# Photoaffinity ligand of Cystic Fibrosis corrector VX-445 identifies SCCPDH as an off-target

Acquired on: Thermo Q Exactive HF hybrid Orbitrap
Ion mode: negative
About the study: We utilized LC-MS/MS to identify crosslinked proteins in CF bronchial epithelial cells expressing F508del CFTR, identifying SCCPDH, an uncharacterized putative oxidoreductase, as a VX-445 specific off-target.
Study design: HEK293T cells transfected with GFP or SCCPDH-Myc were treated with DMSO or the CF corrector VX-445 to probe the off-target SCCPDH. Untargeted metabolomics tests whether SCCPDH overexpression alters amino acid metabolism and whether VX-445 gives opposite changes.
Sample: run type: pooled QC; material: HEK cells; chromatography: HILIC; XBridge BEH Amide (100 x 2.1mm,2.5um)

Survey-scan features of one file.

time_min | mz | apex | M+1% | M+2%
2.25 | 274.021 | 2.3e4 | - | -
2.26 | 221.026 | 6.0e4 | - | -
2.26 | 201.022 | 5.9e4 | - | -
2.26 | 277.016 | 3.6e4 | - | -
2.26 | 276.019 | 3.5e4 | - | -
2.26 | 88.009 | 3.0e4 | - | -
2.26 | 275.037 | 2.9e4 | - | -
2.26 | 232.012 | 1.2e5 | - | -
2.26 | 132.867 | 1.1e5 | - | -
2.26 | 106.041 | 1.1e5 | - | -
2.26 | 246.026 | 6.1e4 | - | -
2.26 | 247.023 | 4.8e4 | - | -
2.26 | 290.033 | 2.5e4 | - | -
2.26 | 233.009 | 1.7e5 | - | -
2.26 | 526.166 | 1.6e5 | 27 | -
2.26 | 151.022 | 7.4e4 | - | -
2.26 | 207.018 | 3.3e4 | - | -
2.26 | 305.049 | 2.7e4 | - | -
2.27 | 150.026 | 3.4e4 | - | -
2.27 | 221.023 | 3.3e4 | - | -
2.27 | 135.010 | 1.2e5 | - | -
2.27 | 161.006 | 2.7e4 | - | -
2.27 | 207.009 | 2.4e4 | - | -
2.28 | 203.015 | 1.3e5 | - | -
2.28 | 89.005 | 1.1e5 | - | -
2.28 | 574.394 | 4.7e4 | - | -
2.28 | 73.029 | 3.9e4 | - | -
2.29 | 230.033 | 9.4e4 | - | -
2.29 | 157.050 | 2.4e4 | - | -
2.29 | 229.037 | 2.3e4 | - | -
2.29 | 573.391 | 1.7e5 | - | -
2.29 | 137.035 | 3.3e4 | - | -
2.29 | 231.029 | 1.3e5 | - | -
2.29 | 135.010 | 1.1e5 | - | -
2.29 | 116.035 | 7.0e4 | - | -
2.29 | 220.065 | 3.2e4 | - | -
2.32 | 259.061 | 3.2e4 | - | -
2.32 | 167.127 | 2.4e4 | - | -
2.33 | 258.065 | 2.5e4 | - | -
2.33 | 124.121 | 6.1e4 | - | -
2.33 | 179.014 | 4.9e4 | - | -
2.33 | 133.009 | 3.3e4 | - | -
2.34 | 145.050 | 8.1e4 | - | -
2.34 | 132.012 | 2.6e4 | - | -
2.35 | 171.046 | 3.6e4 | - | -
2.36 | 106.041 | 5.3e4 | - | -
2.37 | 132.867 | 1.5e5 | - | -
2.38 | 136.862 | 4.3e4 | - | -
2.38 | 138.987 | 2.7e4 | - | -
2.39 | 106.041 | 7.7e4 | - | -
2.39 | 160.841 | 6.8e4 | - | -
2.39 | 162.838 | 6.2e4 | - | -
2.40 | 178.018 | 4.2e4 | - | -
2.40 | 160.935 | 4.6e4 | - | -
2.41 | 173.045 | 7.1e4 | - | -
2.41 | 201.042 | 9.0e4 | - | -
2.41 | 246.045 | 3.9e4 | - | -
2.41 | 247.042 | 3.9e4 | - | -
2.42 | 159.027 | 1.6e5 | 19 | 38
2.42 | 133.031 | 1.0e5 | - | -
2.42 | 177.038 | 7.3e4 | - | -
2.42 | 158.031 | 7.2e4 | - | -
2.42 | 106.041 | 7.1e4 | - | -
2.42 | 171.946 | 4.3e4 | - | -
2.42 | 204.034 | 3.6e4 | - | -
2.42 | 176.041 | 3.1e4 | - | -
2.42 | 281.012 | 2.3e4 | - | -
2.42 | 201.038 | 1.5e5 | - | -
2.42 | 237.005 | 7.9e4 | - | -
2.42 | 274.060 | 5.3e4 | - | -
2.42 | 236.009 | 4.2e4 | - | -
2.42 | 179.033 | 4.1e4 | - | -
2.42 | 259.044 | 3.0e4 | - | -
2.42 | 132.034 | 2.4e4 | - | -
2.43 | 275.056 | 6.8e4 | - | -
2.43 | 231.049 | 4.1e4 | - | -
2.43 | 232.048 | 5.7e4 | - | -
2.43 | 87.009 | 1.2e5 | - | -
2.43 | 336.993 | 4.9e4 | - | -
2.44 | 233.044 | 1.4e5 | - | -
2.44 | 130.992 | 5.8e4 | - | -
2.44 | 205.052 | 2.5e4 | - | -
2.44 | 774.531 | 2.5e4 | - | -
2.44 | 197.807 | 3.6e4 | - | -
2.45 | 178.920 | 2.8e4 | - | -
2.45 | 160.029 | 9.7e4 | - | -
2.45 | 786.531 | 5.0e4 | - | -
2.45 | 469.029 | 3.5e4 | - | -
2.45 | 299.055 | 2.7e4 | - | -
2.46 | 760.515 | 1.3e5 | - | -
2.46 | 448.180 | 7.2e4 | - | -
2.46 | 134.030 | 5.6e4 | - | -
2.46 | 447.184 | 7.0e4 | - | -
2.46 | 148.990 | 3.3e4 | - | -
2.47 | 323.013 | 8.0e4 | - | -
2.47 | 383.015 | 7.8e4 | - | -
2.47 | 761.518 | 6.2e4 | - | -
2.47 | 144.959 | 7.5e4 | - | -
2.47 | 368.999 | 4.7e4 | - | -
2.48 | 88.817 | 1.8e5 | - | -
2.48 | 319.002 | 7.1e4 | - | -
2.48 | 391.001 | 5.0e4 | - | -
2.48 | 89.232 | 1.6e5 | - | -
2.48 | 288.986 | 6.5e4 | - | -
2.49 | 231.967 | 2.1e5 | - | -
2.49 | 202.041 | 9.4e4 | - | -
2.49 | 323.007 | 1.2e5 | - | -
2.49 | 241.010 | 8.8e4 | - | -
2.49 | 356.999 | 5.2e4 | - | -
2.50 | 325.007 | 7.9e4 | - | -
2.50 | 186.994 | 7.8e4 | - | -
2.51 | 192.998 | 1.1e5 | - | -
2.51 | 188.949 | 1.0e5 | - | -
2.51 | 157.011 | 1.1e5 | - | -
2.51 | 239.004 | 5.8e4 | - | -
2.52 | 99.926 | 9.1e4 | - | -
2.52 | 174.059 | 6.6e4 | - | -
2.52 | 209.004 | 6.4e4 | - | -
2.52 | 885.552 | 1.3e5 | - | -
2.52 | 187.036 | 1.2e5 | - | -
2.52 | 130.992 | 7.5e4 | - | -
2.52 | 786.530 | 5.1e4 | - | -
2.53 | 423.008 | 3.8e4 | - | -
2.53 | 176.997 | 6.2e4 | - | -
2.53 | 117.019 | 5.9e4 | - | -
2.54 | 252.088 | 8.5e4 | - | -
2.54 | 174.059 | 7.7e4 | - | -
2.54 | 339.008 | 5.4e4 | - | -
2.55 | 234.976 | 1.0e5 | - | -
2.55 | 788.546 | 1.0e5 | - | -
2.55 | 250.995 | 5.0e4 | - | -
2.55 | 351.009 | 4.9e4 | - | -
2.55 | 270.976 | 4.7e4 | - | -
2.55 | 103.003 | 6.8e4 | - | -
2.55 | 336.993 | 6.5e4 | - | -
2.55 | 391.001 | 5.8e4 | - | -
2.55 | 145.050 | 5.7e4 | - | -
2.55 | 180.989 | 5.0e4 | - | -
2.55 | 283.001 | 4.2e4 | - | -
2.56 | 221.012 | 1.7e5 | - | -
2.56 | 291.007 | 9.4e4 | - | -
2.56 | 308.998 | 9.2e4 | - | -
2.56 | 288.986 | 7.4e4 | - | -
2.56 | 154.992 | 6.3e4 | - | -
2.56 | 401.005 | 6.0e4 | - | -
2.56 | 134.864 | 4.7e4 | - | -
2.57 | 223.019 | 3.9e4 | - | -
2.57 | 155.951 | 9.5e4 | - | -
2.57 | 886.555 | 7.7e4 | - | -
2.57 | 356.999 | 5.0e4 | - | -
2.57 | 192.001 | 3.8e4 | - | -
2.57 | 204.989 | 3.6e4 | - | -
2.57 | 107.025 | 2.6e4 | - | -
2.57 | 373.010 | 7.1e4 | - | -
2.57 | 469.029 | 4.1e4 | - | -
2.57 | 333.018 | 4.0e4 | - | -
2.57 | 223.000 | 3.8e4 | - | -
2.57 | 331.002 | 3.7e4 | - | -
2.57 | 267.010 | 2.7e4 | - | -
2.57 | 253.010 | 2.6e4 | - | -
2.58 | 455.014 | 5.0e4 | - | -
2.58 | 353.024 | 3.8e4 | - | -
2.58 | 418.996 | 3.6e4 | - | -
2.58 | 217.012 | 3.1e4 | - | -
2.58 | 244.968 | 6.0e4 | - | -
2.58 | 257.005 | 3.8e4 | - | -
2.58 | 531.027 | 2.3e4 | - | -
2.59 | 135.026 | 1.9e5 | - | -
2.59 | 319.002 | 5.9e4 | - | -
2.59 | 239.003 | 4.1e4 | - | -
2.59 | 300.992 | 2.8e4 | - | -
2.59 | 187.037 | 8.1e4 | - | -
2.59 | 447.027 | 4.3e4 | - | -
2.59 | 473.004 | 3.7e4 | - | -
2.59 | 833.521 | 3.5e4 | - | -
2.60 | 150.055 | 6.2e4 | - | -
2.60 | 381.019 | 3.9e4 | - | -
2.60 | 194.993 | 3.3e4 | - | -
2.60 | 175.061 | 3.0e4 | - | -
2.60 | 471.009 | 2.8e4 | - | -
2.60 | 479.034 | 2.7e4 | - | -
2.60 | 168.066 | 2.3e5 | - | -
2.60 | 501.036 | 3.9e4 | - | -
2.60 | 761.518 | 3.2e4 | - | -
2.60 | 266.084 | 3.0e4 | - | -
2.60 | 515.015 | 2.8e4 | - | -
2.61 | 134.030 | 5.3e4 | - | -
2.61 | 236.971 | 4.8e4 | - | -
2.61 | 561.037 | 3.1e4 | - | -
2.61 | 443.016 | 3.0e4 | - | -
2.61 | 601.031 | 3.0e4 | - | -
2.61 | 299.016 | 2.9e4 | - | -
2.61 | 500.999 | 2.6e4 | - | -
2.61 | 313.052 | 2.5e4 | - | -
2.61 | 511.040 | 2.3e4 | - | -
2.61 | 341.004 | 8.4e4 | - | -
2.61 | 196.072 | 4.3e4 | - | -
2.61 | 307.002 | 4.1e4 | - | -
2.61 | 250.739 | 4.0e4 | - | -
2.61 | 495.028 | 3.7e4 | - | -
2.61 | 569.024 | 3.7e4 | - | -
2.61 | 355.002 | 3.4e4 | - | -
2.61 | 298.996 | 3.4e4 | - | -
2.61 | 316.986 | 3.1e4 | - | -
2.61 | 208.984 | 3.0e4 | - | -
2.61 | 579.028 | 3.0e4 | - | -
2.61 | 230.989 | 2.8e4 | - | -
2.61 | 501.019 | 2.4e4 | - | -
2.61 | 315.007 | 2.4e4 | - | -
2.61 | 269.006 | 3.4e4 | - | -
2.62 | 80.917 | 1.1e5 | - | -
2.62 | 887.568 | 8.2e4 | 58 | -
2.62 | 259.001 | 8.0e4 | - | -
2.62 | 100.933 | 5.3e4 | - | -
2.62 | 144.959 | 4.3e4 | - | -
2.62 | 449.007 | 3.8e4 | - | -
2.62 | 431.016 | 3.6e4 | - | -
2.62 | 369.035 | 2.8e4 | - | -
2.62 | 232.048 | 2.8e4 | - | -
2.62 | 551.033 | 2.6e4 | - | -
2.62 | 493.013 | 2.4e4 | - | -
2.62 | 547.021 | 3.0e4 | - | -
2.63 | 214.993 | 3.2e4 | - | -
2.63 | 453.018 | 2.8e4 | - | -
2.63 | 497.024 | 3.4e4 | - | -
2.63 | 386.990 | 3.2e4 | - | -
2.63 | 395.014 | 3.0e4 | - | -
2.63 | 370.995 | 2.9e4 | - | -
2.63 | 266.990 | 2.7e4 | - | -
2.63 | 531.010 | 2.3e4 | - | -
2.64 | 180.812 | 3.2e4 | - | -
2.64 | 274.996 | 2.7e4 | - | -
2.64 | 220.984 | 2.5e4 | - | -
2.64 | 217.011 | 2.3e4 | - | -
2.64 | 218.988 | 4.1e4 | - | -
2.64 | 417.001 | 3.7e4 | - | -
2.64 | 353.004 | 3.6e4 | - | -
2.64 | 300.992 | 3.3e4 | - | -
2.64 | 415.021 | 3.3e4 | - | -
2.64 | 255.026 | 2.4e4 | - | -
2.64 | 427.021 | 2.3e4 | - | -
2.64 | 222.765 | 1.2e5 | - | -
2.64 | 321.018 | 3.2e4 | - | -
2.64 | 555.009 | 2.9e4 | - | -
2.64 | 265.010 | 2.6e4 | - | -
2.64 | 503.016 | 2.5e4 | - | -
2.65 | 358.995 | 4.4e4 | - | -
2.65 | 419.033 | 4.4e4 | - | -
2.65 | 371.015 | 3.4e4 | - | -
2.65 | 439.002 | 3.4e4 | - | -
2.65 | 451.039 | 2.6e4 | - | -
2.65 | 223.008 | 2.6e4 | - | -
2.65 | 189.040 | 4.6e4 | - | -
2.65 | 301.012 | 4.0e4 | - | -
2.65 | 367.003 | 4.0e4 | - | -
2.65 | 267.006 | 2.7e4 | - | -
2.65 | 354.984 | 2.5e4 | - | -
2.65 | 509.024 | 2.5e4 | - | -
2.66 | 303.007 | 4.2e4 | - | -
2.66 | 481.013 | 3.9e4 | - | -
2.66 | 537.018 | 3.1e4 | - | -
2.66 | 304.987 | 2.9e4 | - | -
2.66 | 403.001 | 2.6e4 | - | -
2.66 | 445.032 | 2.5e4 | - | -
2.66 | 435.028 | 2.5e4 | - | -
2.66 | 583.040 | 2.3e4 | - | -
2.66 | 78.919 | 1.0e5 | - | -
2.66 | 192.989 | 4.4e4 | - | -
2.66 | 567.028 | 2.6e4 | - | -
2.66 | 495.009 | 2.6e4 | - | -
2.67 | 85.029 | 1.2e5 | - | -
2.67 | 111.008 | 9.7e4 | - | -
2.67 | 421.012 | 2.9e4 | - | -
2.67 | 83.025 | 2.8e4 | - | -
2.67 | 145.007 | 2.5e4 | - | -
2.67 | 862.555 | 7.5e4 | - | -
2.67 | 423.008 | 4.5e4 | - | -
2.67 | 399.010 | 3.6e4 | - | -
2.67 | 348.993 | 2.3e4 | - | -
2.68 | 445.012 | 3.3e4 | - | -
2.68 | 513.019 | 2.8e4 | - | -
2.68 | 284.997 | 2.7e4 | - | -
2.68 | 224.995 | 2.5e4 | - | -
2.68 | 353.024 | 2.4e4 | - | -
2.68 | 577.032 | 2.3e4 | - | -
2.68 | 437.023 | 4.8e4 | - | -
2.68 | 238.995 | 3.5e4 | - | -
2.68 | 289.012 | 2.9e4 | - | -
2.68 | 220.767 | 5.3e4 | - | -
2.68 | 230.988 | 2.6e4 | - | -
2.69 | 218.988 | 3.9e4 | - | -
2.69 | 226.761 | 2.6e4 | - | -
2.69 | 99.045 | 2.6e4 | - | -
2.69 | 889.583 | 3.3e4 | - | -
2.69 | 259.063 | 2.7e4 | - | -
2.70 | 233.004 | 3.4e4 | - | -
2.70 | 355.020 | 6.4e4 | - | -
2.71 | 224.763 | 9.3e4 | - | -
2.71 | 511.022 | 2.6e4 | - | -
2.71 | 363.009 | 2.4e4 | - | -
2.71 | 861.552 | 1.2e5 | - | -
2.71 | 367.019 | 3.2e4 | - | -
2.71 | 513.036 | 2.5e4 | - | -
2.71 | 429.000 | 2.5e4 | - | -
2.71 | 468.993 | 2.4e4 | - | -
2.72 | 187.048 | 5.3e4 | - | -
2.72 | 200.998 | 3.1e4 | - | -
2.72 | 611.035 | 2.6e4 | - | -
2.72 | 399.026 | 2.4e4 | - | -
2.72 | 288.986 | 2.9e4 | - | -
2.72 | 305.003 | 2.5e4 | - | -
2.73 | 202.041 | 3.4e4 | - | -
2.73 | 180.812 | 2.8e4 | - | -
2.73 | 443.015 | 2.4e4 | - | -
2.73 | 206.789 | 5.4e4 | - | -
2.73 | 204.791 | 5.4e4 | - | -
2.73 | 317.007 | 3.5e4 | - | -
2.73 | 380.999 | 3.0e4 | - | -
2.73 | 272.997 | 2.5e4 | - | -
2.74 | 836.540 | 6.2e4 | - | -
2.74 | 495.029 | 2.6e4 | - | -
2.74 | 285.001 | 3.7e4 | - | -
2.74 | 451.022 | 2.4e4 | - | -
2.74 | 288.992 | 2.4e4 | - | -
2.75 | 385.011 | 3.3e4 | - | -
2.75 | 208.786 | 3.1e4 | - | -
2.75 | 865.574 | 2.6e4 | - | -
2.75 | 349.013 | 3.3e4 | - | -
2.75 | 477.018 | 2.4e4 | - | -
2.76 | 106.041 | 6.8e4 | - | -
2.76 | 551.033 | 2.5e4 | - | -
2.76 | 185.962 | 2.3e4 | - | -
2.76 | 197.003 | 2.3e4 | - | -
2.76 | 533.006 | 2.7e4 | - | -
2.77 | 178.815 | 9.9e4 | - | -
2.77 | 320.998 | 3.9e4 | - | -
2.77 | 435.008 | 2.7e4 | - | -
2.77 | 451.039 | 2.5e4 | - | -
2.77 | 252.994 | 2.4e4 | - | -
2.77 | 176.817 | 8.5e4 | - | -
2.77 | 370.995 | 2.6e4 | - | -
2.77 | 449.023 | 2.4e4 | - | -
2.78 | 89.026 | 1.2e5 | - | -
2.78 | 334.998 | 3.0e4 | - | -
2.78 | 212.998 | 2.3e4 | - | -
2.78 | 863.568 | 1.5e5 | - | -
2.78 | 89.028 | 4.6e4 | - | -
2.78 | 242.065 | 3.7e4 | - | -
2.78 | 417.017 | 2.9e4 | - | -
2.78 | 563.016 | 2.4e4 | - | -
2.79 | 231.931 | 2.2e5 | - | -
2.79 | 413.006 | 2.6e4 | - | -
2.79 | 828.564 | 2.5e4 | 55 | -
2.80 | 413.025 | 2.4e4 | - | -
2.80 | 140.986 | 4.1e4 | - | -
2.81 | 106.041 | 8.5e4 | - | -
2.81 | 864.571 | 6.3e4 | - | -
2.81 | 136.862 | 4.2e4 | - | -
2.81 | 267.010 | 3.2e4 | - | -
2.81 | 326.989 | 2.6e4 | - | -
2.81 | 220.984 | 2.3e4 | - | -
2.82 | 835.537 | 1.2e5 | - | -
2.82 | 188.061 | 1.5e5 | - | -
2.82 | 187.941 | 5.9e4 | - | -
2.82 | 189.040 | 2.9e4 | - | -
2.83 | 190.060 | 4.5e4 | - | -
2.83 | 383.015 | 4.0e4 | - | -
2.83 | 235.003 | 2.4e4 | - | -
2.85 | 180.917 | 2.9e4 | - | -
2.85 | 115.020 | 9.7e4 | - | -
2.87 | 229.952 | 8.4e4 | - | -
2.87 | 232.932 | 3.0e4 | - | -
2.88 | 106.040 | 2.0e5 | - | -
2.89 | 143.864 | 2.4e4 | - | -
2.90 | 106.041 | 1.3e5 | - | -
2.90 | 141.867 | 3.2e4 | - | -
2.91 | 178.920 | 8.7e4 | - | -
2.91 | 313.052 | 3.0e4 | - | -
2.92 | 187.860 | 8.2e4 | - | -
2.93 | 164.835 | 8.8e4 | - | -
2.93 | 134.046 | 1.7e5 | - | -
2.94 | 189.858 | 5.2e4 | - | -
2.96 | 155.046 | 4.4e4 | - | -
2.96 | 189.033 | 1.7e5 | 8 | -
2.96 | 301.048 | 2.8e4 | - | -
2.97 | 162.022 | 3.8e4 | - | -
2.98 | 146.965 | 2.7e4 | - | -
3.00 | 265.083 | 8.3e4 | - | -
3.01 | 106.041 | 1.4e5 | - | -
3.03 | 132.867 | 2.2e5 | - | -
3.04 | 135.030 | 8.0e4 | - | -
3.04 | 160.061 | 1.7e5 | - | -
3.07 | 106.041 | 6.4e4 | - | -
3.07 | 174.001 | 4.6e4 | - | -
3.11 | 192.033 | 2.7e4 | - | -
3.12 | 146.982 | 4.1e4 | - | -
3.12 | 106.041 | 9.7e4 | - | -
3.14 | 244.066 | 2.3e4 | - | -
3.15 | 279.039 | 1.8e5 | - | -
3.16 | 306.058 | 8.4e4 | - | -
